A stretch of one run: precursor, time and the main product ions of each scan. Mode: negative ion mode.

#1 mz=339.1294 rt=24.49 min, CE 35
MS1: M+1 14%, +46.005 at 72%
(161.025 66), (207.064 999), (279.165 119), (293.092 396), (295.214 39)
(297.245 36), (321.093 35)

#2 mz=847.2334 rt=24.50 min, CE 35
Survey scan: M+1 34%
(421.280 41), (463.178 41), (465.218 125), (503.456 32), (507.189 263)
(521.170 314), (525.174 385), (581.306 153), (810.674 40), (829.127 999)

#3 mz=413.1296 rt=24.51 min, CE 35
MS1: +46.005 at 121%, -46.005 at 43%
(237.077 48), (251.241 36), (282.113 87), (295.128 53), (297.291 61)
(353.213 38), (367.160 999), (369.066 269), (382.963 33), (395.193 197)
(403.986 77)

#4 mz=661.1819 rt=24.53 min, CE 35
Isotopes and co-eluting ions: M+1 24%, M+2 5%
(411.166 57), (453.240 86), (471.138 707), (495.094 56), (513.247 202)
(567.197 131), (585.207 470), (601.207 137), (619.174 134), (629.141 999)
(643.114 231)

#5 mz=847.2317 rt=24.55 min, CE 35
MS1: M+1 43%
(258.746 34), (465.113 178), (489.030 54), (507.131 596), (521.191 124)
(525.093 710), (539.481 42), (581.309 165), (829.132 999)

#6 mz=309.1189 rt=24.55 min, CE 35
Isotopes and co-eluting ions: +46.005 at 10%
(100.958 124), (112.854 131), (129.053 232), (142.926 46), (147.054 999)
(161.034 44), (249.068 86), (263.005 34), (265.084 93), (291.203 100)

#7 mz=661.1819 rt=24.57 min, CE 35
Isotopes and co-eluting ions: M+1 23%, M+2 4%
(411.209 58), (435.217 33), (453.172 68), (471.266 660), (495.160 65)
(513.195 164), (549.290 30), (567.157 133), (585.271 402), (601.245 115)
(619.319 134), (629.201 999), (643.249 287)

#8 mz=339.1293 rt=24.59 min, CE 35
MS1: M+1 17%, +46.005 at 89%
(100.952 93), (113.006 137), (118.974 147), (130.940 92), (143.014 198)
(150.903 40), (160.959 263), (179.056 709), (207.126 117), (208.154 141)
(251.053 33), (252.822 45), (255.128 46), (257.132 30), (277.184 61)
(279.267 35), (281.019 75), (295.241 999), (297.293 154), (323.095 441)

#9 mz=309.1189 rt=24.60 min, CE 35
(101.030 102), (113.051 153), (118.954 60), (128.921 324), (142.939 40)
(147.054 999), (161.014 57), (189.041 62), (220.831 38), (249.086 59)
(263.060 59), (265.050 49), (291.149 268)

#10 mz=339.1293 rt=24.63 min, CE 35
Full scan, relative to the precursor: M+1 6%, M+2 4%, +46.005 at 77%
(101.012 77), (112.984 98), (119.023 95), (131.111 36), (142.991 129)
(161.107 160), (179.047 681), (207.175 121), (208.156 154), (209.014 84)
(277.141 71), (281.088 37), (295.216 999), (296.217 45), (297.089 127)
(322.697 110), (323.321 241)

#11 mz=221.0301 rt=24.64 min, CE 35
(88.951 62), (131.098 34), (132.974 999), (144.909 777), (161.053 32)
(175.022 49), (177.092 121), (191.155 39), (203.099 108), (205.070 105)

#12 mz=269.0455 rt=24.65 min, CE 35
(106.914 48), (117.076 37), (149.035 324), (150.996 106), (159.074 106)
(181.099 80), (183.081 98), (197.045 59), (201.019 263), (209.138 40)
(223.051 769), (225.162 999), (227.140 117), (241.041 135), (251.212 138)

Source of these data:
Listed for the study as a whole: Petroselinum crispum, blank sample
Mass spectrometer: LTQ-FT (Thermo Fisher Scientific)
Sample: organism: Petroselinum crispum; tissue: shoot; treatment: greenhouse grown
Data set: LC-MS analysis of parsley
Repository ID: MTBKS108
